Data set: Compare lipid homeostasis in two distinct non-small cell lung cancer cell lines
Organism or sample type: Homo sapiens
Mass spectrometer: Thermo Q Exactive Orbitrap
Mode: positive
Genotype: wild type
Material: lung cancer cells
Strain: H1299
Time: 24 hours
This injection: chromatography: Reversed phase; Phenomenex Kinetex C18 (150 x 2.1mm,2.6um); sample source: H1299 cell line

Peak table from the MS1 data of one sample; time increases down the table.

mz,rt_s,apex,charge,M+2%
686.5566,789,3.5e5,-,-
737.5215,789,3.2e5,-,-
866.5899,789,2.2e6,1,43
1540.1318,789,1.2e6,1,52
1548.1579,789,9.1e5,1,92
869.5996,789,8.7e5,-,-
804.5506,790,3.2e6,1,-
725.5217,790,2.9e6,1,17
698.5691,790,2.7e6,1,103
696.5622,790,2.0e6,1,-
702.5823,790,1.7e6,1,-
677.5819,790,1.1e6,1,-
694.5556,790,1.0e6,1,-
509.5037,790,5.2e5,-,-
729.5353,790,4.3e5,-,-
661.6176,790,3.2e5,-,-
748.5493,790,2.7e6,-,-
1516.1304,790,8.0e5,-,-
1565.2170,790,5.3e5,-,-
871.6061,790,4.9e5,-,-
1567.2226,790,3.6e5,1,-
762.5047,791,1.8e6,1,-
802.6347,791,7.2e5,-,-
753.5659,791,3.2e6,1,63
746.5435,791,1.8e6,-,-
747.5465,791,1.8e6,-,-
1594.1630,791,6.2e5,-,-
750.5564,792,3.3e6,-,-
749.5530,792,2.6e6,-,-
840.6110,792,2.5e6,-,-
710.5114,792,1.6e6,1,17
599.5027,792,6.7e5,1,-
1590.1462,792,5.5e5,-,-
816.5362,792,4.5e5,-,-
1604.1935,792,4.5e5,1,-
779.6178,792,1.2e6,1,73
757.5803,792,9.5e5,-,-
1072.3074,792,8.7e5,1,95
825.6021,792,4.1e5,-,-
766.5748,793,2.8e6,1,-
